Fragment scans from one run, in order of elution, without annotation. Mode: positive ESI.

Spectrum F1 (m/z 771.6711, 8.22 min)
above 30% of base peak | 386.3403, 387.3353, 449.3226
below 10% | 91.0567, 135.1194, 206.1648, 230.1890, 250.1740, 294.2066, 300.2242, 326.3452, 365.0939, 387.4740, 445.2158, 445.2840, 445.3375, 446.3239, 448.3604, 459.3107, 489.1931, 566.4848, 582.3856, 614.4137, 671.4902, 752.5128, 768.5175, 769.5209, 769.5739

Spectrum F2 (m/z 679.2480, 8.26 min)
above 30% of base peak | 337.1070, 365.1363
10-30% | 326.3277, 338.0974, 352.3564, 366.1371, 676.5126, 677.4715
below 10% | 117.0906, 170.1184, 177.1060, 252.1690, 265.1779, 293.2180, 350.2876, 353.3374, 366.0977, 367.1364, 368.1364, 399.2100, 621.3926, 645.4814, 675.5047, 676.3884, 676.4300, 676.5682, 676.5822, 677.4199

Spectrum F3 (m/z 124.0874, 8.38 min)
above 30% of base peak | 124.0857
10-30% | 123.1049, 124.0434

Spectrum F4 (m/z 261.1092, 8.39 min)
above 30% of base peak | 261.1108
below 10% | 250.0298

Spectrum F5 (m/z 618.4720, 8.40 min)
above 30% of base peak | 618.4659
10-30% | 335.2068, 615.4503, 616.4548, 616.4960
below 10% | 189.1765, 227.1613, 240.1390, 257.2007, 267.1904, 275.1813, 277.1317, 289.1612, 297.2415, 317.2113, 319.2267, 321.2460, 323.2605, 323.2954, 335.2982, 336.1677, 336.2257, 336.3228, 337.2156, 338.3386, 598.4575, 599.4781, 601.4666

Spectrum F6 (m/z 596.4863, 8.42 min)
above 30% of base peak | 240.1916, 279.2348, 339.2733, 578.3892, 578.4754, 579.4778, 594.4295, 594.5209
10-30% | 125.0688, 170.1258, 177.1055, 183.1350, 241.1772, 241.2101, 285.2266, 315.2373, 332.2398, 339.1904, 339.2456, 423.3474, 462.3417, 465.3068, 577.4808, 580.4399, 593.4090, 593.5084, 594.4949, 594.5876

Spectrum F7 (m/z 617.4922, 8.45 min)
above 30% of base peak | 319.2244, 600.4825, 615.4589
10-30% | 109.0965, 111.0816, 137.0974, 161.1321, 213.1650, 223.2186, 265.2527, 287.2782, 319.1939, 320.2343, 321.2583, 334.1497, 335.2063, 336.1993, 337.2148, 339.3006, 367.2502, 369.3511, 411.2903, 543.4829, 598.4758, 599.4999, 602.4418, 614.4590, 615.3868

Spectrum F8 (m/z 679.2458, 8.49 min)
above 30% of base peak | 337.1002, 365.1376
10-30% | 366.1387, 677.5085
below 10% | 96.0901, 165.0938, 185.1194, 192.1367, 193.1007, 193.1652, 207.1205, 227.1255, 233.2180, 268.1726, 293.2232, 336.9973, 338.0669, 338.1012, 339.1070, 365.0231, 367.1489, 399.2361, 493.3978, 509.3879, 663.5731, 675.5012, 676.5121, 677.4573

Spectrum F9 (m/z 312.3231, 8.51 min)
above 30% of base peak | 312.3261
10-30% | 310.3128
below 10% | 119.9221, 134.0898, 149.0576, 154.1336, 181.1370, 247.1250, 256.2684, 278.2097, 295.2167, 297.2451

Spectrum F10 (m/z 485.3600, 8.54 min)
above 30% of base peak | 485.3617
10-30% | 483.3696, 483.4862
below 10% | 100.0754, 122.0964, 191.1519, 194.0576, 210.1838, 219.1960, 242.2115, 246.2169, 247.1050, 248.1937, 250.1822, 266.1838, 283.2151, 297.2556, 299.1776, 353.1811, 361.3039, 364.3238, 365.2579, 439.3671, 447.3176, 469.2519, 470.4095, 474.3085, 483.4121

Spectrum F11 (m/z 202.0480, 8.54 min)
above 30% of base peak | 202.0516
10-30% | 87.0321, 120.0606

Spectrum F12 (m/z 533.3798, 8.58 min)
above 30% of base peak | 533.3839
below 10% | 88.0982, 111.0777, 142.1188, 151.0877, 151.1152, 182.0862, 198.1691, 231.0669, 239.1512, 240.1843, 240.2319, 250.1261, 251.1314, 255.1967, 256.2185, 257.2036, 259.2214, 279.1973, 286.2737, 294.2138, 304.2109, 307.2187, 530.1968, 530.4578, 531.3337, 531.3719, 531.4355

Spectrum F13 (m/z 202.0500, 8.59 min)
above 30% of base peak | 202.0518
10-30% | 87.0313, 154.0262, 162.0240

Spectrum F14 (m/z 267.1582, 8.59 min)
above 30% of base peak | 251.2030, 267.1558
10-30% | 195.1397, 209.1170, 233.1342
below 10% | 167.1473, 226.7778

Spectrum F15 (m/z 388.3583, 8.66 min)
above 30% of base peak | 105.0690, 140.0657, 149.0585, 369.3456, 386.3157, 386.3423
10-30% | 121.0843, 122.0900, 143.1086, 163.0684, 176.1064, 178.1181, 318.2708, 344.1003, 345.1227
below 10% | 134.0703

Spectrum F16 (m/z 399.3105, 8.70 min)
above 30% of base peak | 111.0429, 122.0929, 133.1044, 178.8639, 216.1285, 219.1952, 302.2951, 354.3661, 355.3402, 355.3605, 356.3638, 369.2066, 381.2940, 382.3239
10-30% | 123.8614, 133.1331, 139.1103, 152.9383, 287.2547, 352.8630, 354.3257, 357.3974
below 10% | 370.1475

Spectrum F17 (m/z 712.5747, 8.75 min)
above 30% of base peak | 240.1970, 712.5666
10-30% | 241.2064, 314.2247, 455.3731, 456.3331, 710.5340
below 10% | 107.0914, 152.1097, 159.1217, 170.1118, 180.1355, 185.1483, 240.1496, 258.2204, 301.1706, 313.2740, 366.1342, 367.2628, 382.2787, 384.3145, 456.3038, 456.3802, 552.4628, 693.5292, 694.5762, 709.5255, 709.5964

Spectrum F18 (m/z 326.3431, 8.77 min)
above 30% of base peak | 326.3426
10-30% | 256.2677, 257.2701
below 10% | 133.0933, 141.0037, 157.1060, 190.1644, 255.2563, 324.3274

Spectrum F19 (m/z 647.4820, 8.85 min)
above 30% of base peak | 337.1026
10-30% | 195.1433, 293.2062, 335.2176, 336.2353, 368.2885, 390.2751, 630.4570, 633.5270, 644.4836, 644.5302, 645.3942, 645.4620, 645.5307
below 10% | 175.1087, 180.0740, 189.0116, 198.1417, 213.1194, 213.1469, 265.2250, 269.1479, 283.2777, 335.1759, 391.2447, 391.3211, 529.2642, 590.3455

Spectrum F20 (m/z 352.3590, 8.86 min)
above 30% of base peak | 352.3598
below 10% | 111.1039, 112.0772, 126.1010, 143.0891, 149.1232, 151.0871, 156.1432, 182.1418, 184.1725, 185.1660, 198.2283, 200.1961, 205.0992, 222.0602, 267.0883, 267.2455, 284.2851, 284.3131, 300.0843, 333.1969, 333.3041, 350.1311, 350.1972, 350.2728, 350.3503

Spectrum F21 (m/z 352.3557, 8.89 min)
above 30% of base peak | 352.3572
below 10% | 89.1167, 93.0985, 111.0847, 170.1536, 184.1729, 192.1889, 222.0627, 227.2289, 254.2523, 255.2444, 284.2994, 291.0942, 293.1436, 321.1498, 334.2931, 350.3361

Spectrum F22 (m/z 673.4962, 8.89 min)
above 30% of base peak | 671.4965, 673.4989
10-30% | 335.2227, 391.2401, 393.2775, 653.6415
below 10% | 176.1487, 184.0645, 195.1192, 199.1463, 213.1222, 240.2370, 258.1205, 274.1858, 281.2419, 292.1027, 299.2586, 309.2363, 317.2090, 320.2448, 359.3550, 371.2779, 377.3315, 401.2728, 505.3373, 583.3731, 670.4992, 670.6266

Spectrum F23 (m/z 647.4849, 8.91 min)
above 30% of base peak | 337.1023, 647.4769
10-30% | 644.4990, 645.4443
below 10% | 125.0933, 131.0673, 170.1531, 180.1619, 200.2038, 233.1613, 233.1952, 263.1835, 280.2439, 293.1939, 308.2157, 335.2179, 339.3030, 346.2990, 348.2746, 349.3193, 364.2751, 364.3279, 365.3180, 366.3237, 391.2110, 392.2373, 424.3926, 629.5278

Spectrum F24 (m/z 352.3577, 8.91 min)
above 30% of base peak | 352.3591
10-30% | 88.1119, 212.1908, 226.2127, 268.2581, 350.3473
below 10% | 156.1413, 185.1606, 198.1781, 283.1618, 302.8827, 316.3005, 336.1089, 348.0344, 350.2298

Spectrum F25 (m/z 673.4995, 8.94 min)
above 30% of base peak | 673.4987
below 10% | 85.0638, 189.1596, 194.1180, 195.1270, 233.1568, 258.2001, 295.2242, 297.2115, 299.1755, 301.2225, 320.2444, 335.2267, 339.2782, 357.2794, 377.2788, 377.3201, 391.2408, 393.2527, 393.3658, 411.2914, 435.2838, 573.4302, 617.6139, 670.5040, 671.4567, 671.5164, 671.6221

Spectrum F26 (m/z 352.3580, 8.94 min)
above 30% of base peak | 94.9119, 120.0799, 151.0989, 156.1395, 170.1476, 184.1622, 198.1869, 211.2539, 222.0279, 222.0577, 243.2052, 265.1497, 268.2703, 335.2568, 350.3617
10-30% | 120.8796, 174.8464, 211.8785, 234.7345

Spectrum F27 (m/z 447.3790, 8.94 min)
above 30% of base peak | 445.2287, 447.3791
10-30% | 128.0697, 150.0674, 153.0889, 169.0849, 179.0592, 181.0792, 203.1419, 237.1580, 259.0515, 306.3263, 355.0781, 362.3141, 369.0612, 399.3143, 445.1773, 445.2806, 445.3137, 445.4316
below 10% | 121.0668, 163.0812, 170.1070, 232.0879, 293.2215, 333.0744, 371.1449, 422.4035

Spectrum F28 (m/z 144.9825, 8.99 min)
above 30% of base peak | 121.9671, 144.9813
10-30% | 131.9554

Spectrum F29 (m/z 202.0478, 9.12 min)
above 30% of base peak | 202.0451
below 10% | 137.0007, 162.1089, 184.1388

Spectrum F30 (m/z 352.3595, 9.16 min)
above 30% of base peak | 184.1711, 352.3625
10-30% | 151.0948, 179.1597, 198.1964, 240.0525, 281.2157, 284.3170, 333.2998, 350.1639
below 10% | 102.9682, 117.9967

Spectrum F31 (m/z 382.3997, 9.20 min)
above 30% of base peak | 382.4044
below 10% | 109.1052, 155.0769, 161.1060, 163.1124, 214.2058, 234.2354, 243.1538, 252.2373, 253.1956, 284.3026, 294.2170, 298.2680, 312.2657, 312.3293, 313.3296, 321.2060, 330.3471, 338.3339, 339.3444, 340.3555, 342.3326, 377.1306, 380.2832, 380.3400, 380.3849, 380.4276

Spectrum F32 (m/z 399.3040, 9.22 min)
above 30% of base peak | 399.3066
10-30% | 105.0645, 128.1133, 163.1519, 199.0788, 397.3716
below 10% | 109.1044, 147.1142, 179.1814, 187.1412, 257.2148, 287.2668, 291.2492, 341.2761, 382.3979

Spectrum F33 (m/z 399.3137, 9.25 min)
above 30% of base peak | 399.3087
10-30% | 162.1320, 196.1736, 199.1516, 337.1025
below 10% | 165.8706, 168.1826, 270.1808, 302.1620, 338.3328, 352.2635, 364.3841, 377.9066, 397.3619, 397.3861

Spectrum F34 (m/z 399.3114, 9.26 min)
above 30% of base peak | 399.3138
10-30% | 159.1172, 397.3647
below 10% | 91.9507, 109.0957, 124.1543, 150.1233, 201.0906, 236.9268, 256.0461, 322.2742, 385.9761, 396.7802

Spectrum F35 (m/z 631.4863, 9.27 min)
above 30% of base peak | 631.4891
10-30% | 152.1079, 281.2437, 345.1302, 349.2389, 357.2878, 629.4798
below 10% | 95.0903, 151.1559, 161.1263, 178.1619, 183.1349, 219.2145, 227.2014, 233.1216, 245.2017, 263.2208, 278.2202, 319.1492, 350.3443, 355.3115, 366.2313, 366.3409, 375.2417, 407.2568, 515.3962, 629.4189, 629.5552

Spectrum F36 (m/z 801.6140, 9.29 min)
above 30% of base peak | 115.0725, 227.1314, 277.2002, 507.3746, 797.6275, 798.6333, 799.5744, 799.6705
10-30% | 194.1371, 209.1462, 229.1863, 266.1853, 293.2088, 314.2682, 337.1107, 354.2231, 384.2724, 385.3618, 415.1823, 486.3417, 506.3946, 509.3856, 516.3797, 527.2986, 763.9993, 771.5471, 784.6476, 797.5045

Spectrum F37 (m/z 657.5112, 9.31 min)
above 30% of base peak | 657.5034
10-30% | 283.2678, 655.4825
below 10% | 86.1231, 149.1312, 165.1312, 219.1404, 243.2055, 245.1966, 256.1593, 279.1786, 291.2815, 314.2760, 318.1794, 337.2862, 339.2845, 342.2163, 365.1400, 372.2891, 373.2048, 375.2690, 376.2211, 377.3477, 378.2674, 413.2675, 505.7299, 575.2001, 654.5533

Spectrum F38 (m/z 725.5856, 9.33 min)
above 30% of base peak | 723.5688, 725.5884
below 10% | 161.1161, 227.2373, 283.2654, 284.2675, 285.2784, 299.2526, 309.2629, 331.2395, 379.2412, 395.3942, 412.3551, 426.2837, 428.2448, 429.3038, 443.3278, 451.3027, 466.4124, 481.3372, 489.3761, 640.4882, 663.4508, 685.4315, 722.5524, 722.6042, 723.2419, 723.4408

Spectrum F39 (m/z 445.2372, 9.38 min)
above 30% of base peak | 315.0851, 443.3334, 445.2327
10-30% | 132.1009, 242.1831, 261.1317, 271.2227, 304.2879, 315.0303, 337.0691, 386.3203, 389.1525, 428.3445, 442.1703
below 10% | 243.0193, 276.2054, 281.9191, 304.2329, 385.2323, 397.2884, 398.6736, 424.4052, 427.3146

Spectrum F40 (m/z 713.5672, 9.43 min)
above 30% of base peak | 99.0781, 117.0953, 135.1119, 163.1249, 175.1309, 195.1200, 215.1281, 250.2550, 266.1562, 273.1733, 283.1216, 316.1911, 325.2405, 327.2399, 331.2346, 343.0154, 363.2445, 390.2495, 407.3954, 409.3331, 429.2704, 479.3027, 710.5429, 710.5712, 710.6131, 711.4513, 711.5282, 711.5722

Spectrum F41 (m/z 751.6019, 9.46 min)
above 30% of base peak | 751.5974
10-30% | 227.1953
below 10% | 133.0870, 170.1188, 189.1032, 192.1858, 195.1803, 225.1095, 228.1359, 283.2766, 291.1592, 296.2037, 312.2174, 312.2776, 313.1212, 374.2828, 421.3258, 430.3538, 446.2689, 452.3203, 481.3684, 495.3643, 541.3627, 553.4032, 748.6228, 749.4810, 749.5140, 749.6091

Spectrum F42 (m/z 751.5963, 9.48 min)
above 30% of base peak | 751.6036
10-30% | 227.2032, 749.6161
below 10% | 97.0559, 165.1280, 229.1702, 239.2309, 241.1401, 262.2474, 274.2159, 283.2658, 447.3114, 451.3446, 467.3653, 468.2957, 469.3322, 472.3105, 479.3363, 497.3218, 609.4640, 734.5338, 734.5897, 748.5024, 748.5739, 748.6370, 748.6805, 749.4460, 749.5157

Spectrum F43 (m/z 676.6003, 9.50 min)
above 30% of base peak | 283.2609, 337.1062, 365.1384
10-30% | 337.0696, 366.1377
below 10% | 111.1170, 117.0985, 124.0912, 167.1024, 246.2376, 283.1126, 284.2591, 285.2717, 306.3131, 308.2710, 335.1723, 337.0141, 338.1035, 365.0394, 365.8678, 366.0374, 434.3131, 569.5229, 657.5183, 673.4987, 674.4235, 674.5170, 674.5549

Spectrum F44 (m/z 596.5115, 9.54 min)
above 30% of base peak | 183.1412, 279.2391, 280.2302, 297.2428, 313.2820, 593.4288
10-30% | 95.0815, 96.0924, 123.0418, 187.1560, 233.0574, 261.2115, 280.2047, 281.2346, 296.2445, 298.2362, 313.2453, 317.2092, 318.1646, 319.3224, 321.3219, 340.2897, 343.1995, 432.3046, 443.2776, 519.2705, 577.4832, 594.4742

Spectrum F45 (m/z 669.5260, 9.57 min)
above 30% of base peak | 669.5287
10-30% | 95.0847, 227.1131, 274.1413, 313.2387, 365.1386, 667.4935, 667.5642
below 10% | 237.2076, 284.2731, 325.2170, 332.1089, 337.1558, 338.2814, 373.2834, 381.2358, 385.3617, 389.2936, 415.3202, 419.3404, 524.4291, 543.4656, 570.4354, 576.3932, 580.4327, 630.4430, 651.4877, 652.5816

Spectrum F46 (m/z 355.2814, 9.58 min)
above 30% of base peak | 355.2825
below 10% | 118.0855, 157.1161, 164.0852, 222.0418, 245.1635, 312.2008, 321.2543, 335.9818, 338.2027

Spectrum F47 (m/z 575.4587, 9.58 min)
above 30% of base peak | 575.4610
10-30% | 95.0822, 236.2405, 249.1493, 303.2338, 319.2310, 337.1067, 340.2852, 366.1293, 542.4465, 556.5347, 573.4533, 573.5109
below 10% | 112.1029, 122.1082, 153.0937, 227.2038, 261.0999, 263.2198, 279.2158, 290.1485, 297.2440, 299.2356, 319.2619, 320.1895, 320.2207, 559.4954, 573.3739

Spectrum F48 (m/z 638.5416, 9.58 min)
above 30% of base peak | 297.2467, 635.5275, 638.5434
10-30% | 340.2798, 617.5091, 636.5241
below 10% | 95.0780, 105.0666, 159.0761, 167.0966, 233.2269, 277.2272, 298.2515, 302.7237, 313.2313, 323.2847, 325.1871, 339.2544, 339.3032, 353.2697, 354.1120, 362.3030, 395.2651, 535.4747, 619.4872, 635.3453, 636.3465, 636.4154

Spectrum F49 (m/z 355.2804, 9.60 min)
above 30% of base peak | 355.2834
below 10% | 157.1382, 222.0420, 229.7334

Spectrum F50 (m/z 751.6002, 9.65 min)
above 30% of base peak | 751.6068
below 10% | 98.0518, 113.0934, 157.0764, 175.1245, 213.1086, 238.2273, 250.2567, 265.2639, 283.1685, 286.2134, 295.2186, 310.2835, 311.2706, 337.1903, 364.0601, 415.2243, 427.3246, 456.3649, 469.3298, 469.3585, 493.3585, 496.3437, 663.4772, 734.5601, 748.5698, 748.6549, 749.5741

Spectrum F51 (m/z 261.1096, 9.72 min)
above 30% of base peak | 261.1143

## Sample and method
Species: Homo sapiens
Instrument: maXis
Treatment: decomposition of donor body outdoors
Method: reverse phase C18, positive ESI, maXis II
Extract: 80% methanol
Material: skin swab
Clinical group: deceased
Study: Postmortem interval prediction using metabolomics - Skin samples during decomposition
